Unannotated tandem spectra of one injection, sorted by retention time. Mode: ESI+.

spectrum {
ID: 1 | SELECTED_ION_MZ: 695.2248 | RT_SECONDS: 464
695.2250 → 1.000
691.7210 → 0.793
691.9716 → 0.770
692.2250 → 0.560
680.7130 → 0.533
680.9647 → 0.529
680.4626 → 0.435
681.2122 → 0.317
692.4730 → 0.252
692.7234 → 0.162
681.4709 → 0.127
691.4692 → 0.126
680.2130 → 0.107
254.9686 → 0.087
}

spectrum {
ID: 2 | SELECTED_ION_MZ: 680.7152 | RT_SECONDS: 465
680.7153 → 1.000
666.4548 → 0.168
666.2054 → 0.113
665.9508 → 0.083
666.7045 → 0.066
228.9671 → 0.043
583.8873 → 0.038
409.2619 → 0.037
519.2625 → 0.037
467.3124 → 0.036
551.3286 → 0.035
438.2850 → 0.035
172.9587 → 0.033
214.9520 → 0.033
}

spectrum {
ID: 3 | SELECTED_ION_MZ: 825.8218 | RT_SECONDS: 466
825.8199 → 1.000
823.3045 → 0.194
809.2966 → 0.121
686.4407 → 0.114
808.5504 → 0.113
808.7918 → 0.106
786.5258 → 0.105
823.5453 → 0.097
823.8000 → 0.088
823.0522 → 0.080
786.7811 → 0.073
809.0439 → 0.070
435.2793 → 0.067
812.0423 → 0.063
}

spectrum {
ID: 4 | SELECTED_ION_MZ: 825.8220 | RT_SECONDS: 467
825.8210 → 1.000
823.5620 → 0.204
809.0479 → 0.185
823.3082 → 0.153
808.8007 → 0.134
686.4348 → 0.123
786.7899 → 0.102
824.0657 → 0.100
809.5558 → 0.095
240.9543 → 0.081
809.3021 → 0.079
812.0452 → 0.078
824.2989 → 0.074
786.5333 → 0.068
}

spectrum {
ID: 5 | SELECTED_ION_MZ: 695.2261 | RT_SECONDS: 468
695.2256 → 1.000
680.7167 → 0.447
680.9658 → 0.389
691.9706 → 0.369
691.7233 → 0.355
680.4612 → 0.324
692.2199 → 0.246
681.2119 → 0.228
692.4714 → 0.180
681.4670 → 0.111
691.4652 → 0.076
692.7194 → 0.061
679.9667 → 0.053
104.9660 → 0.050
}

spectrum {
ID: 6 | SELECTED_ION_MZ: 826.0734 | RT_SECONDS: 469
826.0748 → 1.000
823.5568 → 0.188
823.3065 → 0.158
808.7928 → 0.145
823.8141 → 0.115
824.2976 → 0.089
822.8038 → 0.085
809.0453 → 0.083
686.4344 → 0.077
787.0408 → 0.068
808.5414 → 0.066
822.5485 → 0.066
812.3071 → 0.064
824.0549 → 0.062
}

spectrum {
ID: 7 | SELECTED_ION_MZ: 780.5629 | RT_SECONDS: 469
780.5637 → 1.000
524.3179 → 0.167
538.3309 → 0.112
525.3241 → 0.052
761.2700 → 0.042
138.0317 → 0.034
126.0288 → 0.030
761.7598 → 0.028
761.5189 → 0.027
764.7685 → 0.027
739.5007 → 0.026
764.5208 → 0.025
738.9962 → 0.025
743.0005 → 0.024
}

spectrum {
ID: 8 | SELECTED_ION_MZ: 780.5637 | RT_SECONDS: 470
780.5651 → 1.000
524.3202 → 0.191
538.3352 → 0.082
525.3218 → 0.051
138.0312 → 0.050
761.2682 → 0.048
761.5227 → 0.045
739.5026 → 0.040
742.7595 → 0.038
764.7698 → 0.036
764.5231 → 0.036
779.0302 → 0.033
168.0441 → 0.027
742.9961 → 0.026
}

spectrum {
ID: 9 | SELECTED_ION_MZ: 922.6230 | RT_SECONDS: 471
919.3077 → 1.000
899.9606 → 0.961
899.6263 → 0.816
900.2953 → 0.764
919.6408 → 0.730
918.9722 → 0.707
900.6304 → 0.465
919.9739 → 0.451
920.3110 → 0.264
900.9616 → 0.179
880.6132 → 0.164
880.9466 → 0.130
880.2766 → 0.122
901.3027 → 0.107
}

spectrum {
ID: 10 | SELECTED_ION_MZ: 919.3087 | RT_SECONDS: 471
899.9603 → 1.000
919.3082 → 0.982
900.2960 → 0.910
899.6256 → 0.706
900.6286 → 0.387
900.9589 → 0.164
780.5658 → 0.153
915.3138 → 0.130
915.6356 → 0.123
899.2891 → 0.099
840.5807 → 0.098
915.9672 → 0.097
898.8806 → 0.095
880.6159 → 0.092
}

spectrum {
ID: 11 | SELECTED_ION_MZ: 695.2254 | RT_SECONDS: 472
695.2252 → 1.000
680.7133 → 0.599
691.7229 → 0.595
680.9636 → 0.523
691.9758 → 0.463
692.2225 → 0.404
680.4651 → 0.281
681.2145 → 0.194
691.4724 → 0.152
692.4677 → 0.140
665.9618 → 0.075
254.9666 → 0.073
681.7194 → 0.055
104.9624 → 0.052
}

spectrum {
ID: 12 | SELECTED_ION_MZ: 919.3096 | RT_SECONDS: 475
899.9609 → 1.000
919.3088 → 0.794
899.6248 → 0.647
900.2944 → 0.525
900.6285 → 0.371
915.3130 → 0.141
900.9649 → 0.108
898.6293 → 0.107
780.5633 → 0.095
915.6425 → 0.091
898.8755 → 0.083
781.5681 → 0.082
915.9792 → 0.058
901.2974 → 0.058
}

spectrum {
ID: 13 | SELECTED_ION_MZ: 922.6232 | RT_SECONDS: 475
899.9611 → 1.000
919.3079 → 0.976
899.6255 → 0.799
919.6445 → 0.785
900.2955 → 0.617
918.9735 → 0.537
900.6316 → 0.328
919.9767 → 0.290
920.3137 → 0.179
900.9648 → 0.167
880.6091 → 0.111
918.6468 → 0.092
880.9488 → 0.082
880.2796 → 0.080
}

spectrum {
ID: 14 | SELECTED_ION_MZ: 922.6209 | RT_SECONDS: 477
919.3065 → 1.000
899.9581 → 0.862
919.6413 → 0.717
900.2946 → 0.668
899.6256 → 0.665
918.9715 → 0.566
919.9768 → 0.398
900.6254 → 0.355
900.9677 → 0.196
920.3082 → 0.180
880.6090 → 0.132
880.9475 → 0.107
901.2960 → 0.097
920.6434 → 0.078
}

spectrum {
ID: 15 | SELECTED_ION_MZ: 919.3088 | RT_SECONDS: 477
899.9604 → 1.000
919.3059 → 0.845
899.6255 → 0.673
900.2949 → 0.644
900.6298 → 0.327
900.9662 → 0.162
898.6286 → 0.113
915.6365 → 0.111
898.3785 → 0.096
898.8675 → 0.090
915.3053 → 0.084
780.5596 → 0.077
899.2897 → 0.064
878.0956 → 0.061
}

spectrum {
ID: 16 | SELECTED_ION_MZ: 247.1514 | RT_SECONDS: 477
124.0606 → 1.000
165.0894 → 0.158
148.0638 → 0.133
125.0673 → 0.094
107.0323 → 0.076
83.0289 → 0.049
149.0630 → 0.047
}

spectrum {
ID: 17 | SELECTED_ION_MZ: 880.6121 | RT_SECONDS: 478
880.6136 → 1.000
840.3318 → 0.182
840.5839 → 0.140
840.8334 → 0.136
840.0789 → 0.119
878.3436 → 0.076
841.0801 → 0.072
841.3306 → 0.065
877.5997 → 0.063
878.0991 → 0.057
841.8237 → 0.050
877.1039 → 0.050
878.5928 → 0.049
826.0703 → 0.049
}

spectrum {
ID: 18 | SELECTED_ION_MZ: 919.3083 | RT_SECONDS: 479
899.9606 → 1.000
919.3081 → 0.875
900.2936 → 0.587
899.6261 → 0.573
900.6293 → 0.307
900.9673 → 0.139
898.6193 → 0.105
915.6378 → 0.098
915.3028 → 0.085
898.8835 → 0.085
899.1299 → 0.067
898.3745 → 0.066
901.2997 → 0.066
880.2775 → 0.056
}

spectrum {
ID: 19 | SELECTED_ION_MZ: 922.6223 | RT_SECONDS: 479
899.9597 → 1.000
919.3075 → 0.976
919.6414 → 0.819
900.2941 → 0.780
899.6248 → 0.703
918.9742 → 0.602
900.6271 → 0.415
919.9777 → 0.401
920.3111 → 0.219
900.9636 → 0.186
920.6471 → 0.108
880.9441 → 0.088
880.6077 → 0.086
918.6423 → 0.084
}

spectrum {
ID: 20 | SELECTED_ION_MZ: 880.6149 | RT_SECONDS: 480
880.6147 → 1.000
840.5846 → 0.209
840.3359 → 0.207
840.8428 → 0.111
840.0814 → 0.098
878.0995 → 0.080
878.8511 → 0.071
877.1053 → 0.060
878.3414 → 0.060
877.8586 → 0.057
841.3292 → 0.051
877.3605 → 0.047
795.5843 → 0.046
794.5808 → 0.045
}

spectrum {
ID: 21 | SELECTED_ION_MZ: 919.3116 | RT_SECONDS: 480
919.3072 → 1.000
899.9641 → 0.926
900.2972 → 0.661
899.6304 → 0.602
900.6312 → 0.326
900.9643 → 0.191
915.3123 → 0.103
898.6268 → 0.082
915.6321 → 0.076
898.8823 → 0.073
899.1208 → 0.073
901.2971 → 0.067
914.9756 → 0.051
880.6122 → 0.048
}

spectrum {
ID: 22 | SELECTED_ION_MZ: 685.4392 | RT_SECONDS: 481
685.4391 → 1.000
519.2640 → 0.010
666.4595 → 0.009
104.9649 → 0.009
186.9761 → 0.006
666.2041 → 0.006
665.9544 → 0.006
214.9499 → 0.005
647.3865 → 0.005
}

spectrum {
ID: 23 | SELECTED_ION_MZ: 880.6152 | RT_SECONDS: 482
880.6131 → 1.000
840.3323 → 0.207
840.5858 → 0.169
840.0869 → 0.122
878.3521 → 0.096
840.8381 → 0.094
826.0677 → 0.062
877.8582 → 0.060
878.0929 → 0.057
877.3577 → 0.056
841.0864 → 0.056
794.5758 → 0.054
877.5980 → 0.052
795.5869 → 0.046
}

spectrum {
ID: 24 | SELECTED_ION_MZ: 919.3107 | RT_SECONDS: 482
899.9630 → 1.000
919.3101 → 0.916
899.6257 → 0.753
900.2938 → 0.609
900.6293 → 0.322
915.6418 → 0.157
900.9679 → 0.133
898.8777 → 0.097
915.3162 → 0.090
898.6217 → 0.084
915.9819 → 0.071
901.2987 → 0.066
915.8531 → 0.065
898.3851 → 0.062
}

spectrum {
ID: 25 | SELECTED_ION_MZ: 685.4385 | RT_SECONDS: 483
685.4384 → 1.000
104.9641 → 0.009
619.5345 → 0.006
683.5515 → 0.006
254.9690 → 0.006
172.9560 → 0.006
666.1907 → 0.005
519.2619 → 0.005
158.9409 → 0.005
176.0453 → 0.005
666.7081 → 0.005
}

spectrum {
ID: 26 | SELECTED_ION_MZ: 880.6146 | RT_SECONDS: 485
880.6131 → 1.000
840.5865 → 0.228
840.3339 → 0.195
878.3501 → 0.118
840.8380 → 0.107
840.0818 → 0.104
795.5821 → 0.083
877.8502 → 0.076
877.1050 → 0.070
878.0991 → 0.068
877.3610 → 0.061
876.8542 → 0.056
794.5801 → 0.053
878.5962 → 0.050
}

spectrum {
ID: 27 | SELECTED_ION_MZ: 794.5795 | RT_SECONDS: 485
794.5782 → 1.000
524.3192 → 0.189
552.3495 → 0.112
776.0197 → 0.085
776.2709 → 0.072
750.2642 → 0.067
775.7737 → 0.064
750.0097 → 0.057
790.7878 → 0.055
753.5111 → 0.052
525.3215 → 0.049
775.5343 → 0.048
781.5507 → 0.047
138.0315 → 0.045
}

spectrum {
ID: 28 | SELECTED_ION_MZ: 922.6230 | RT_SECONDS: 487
919.3063 → 1.000
899.9623 → 0.979
900.2930 → 0.750
919.6421 → 0.725
899.6266 → 0.688
918.9746 → 0.522
919.9787 → 0.440
900.6304 → 0.402
900.9646 → 0.217
920.3091 → 0.151
920.6393 → 0.076
901.2995 → 0.061
918.6287 → 0.057
880.9501 → 0.049
}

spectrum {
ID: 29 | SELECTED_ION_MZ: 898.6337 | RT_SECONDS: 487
898.6271 → 1.000
880.6143 → 0.927
880.9501 → 0.562
854.8434 → 0.464
880.2786 → 0.435
855.0947 → 0.396
467.3040 → 0.347
840.5858 → 0.306
525.3506 → 0.261
881.2828 → 0.240
496.3263 → 0.236
840.3306 → 0.231
855.3494 → 0.228
856.5831 → 0.228
}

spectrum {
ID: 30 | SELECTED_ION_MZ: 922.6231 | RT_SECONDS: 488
919.3085 → 1.000
899.9602 → 0.918
899.6273 → 0.792
900.2942 → 0.746
919.6435 → 0.709
918.9737 → 0.554
919.9758 → 0.454
900.6280 → 0.378
900.9647 → 0.232
920.3109 → 0.228
920.6467 → 0.079
901.2998 → 0.067
918.6388 → 0.062
880.9484 → 0.052
}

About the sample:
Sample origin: Paenibacillus
Mass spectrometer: impact HD
Medium: Nutrient Broth
Material: bacterial culture extract
Time: 48 h
Dataset: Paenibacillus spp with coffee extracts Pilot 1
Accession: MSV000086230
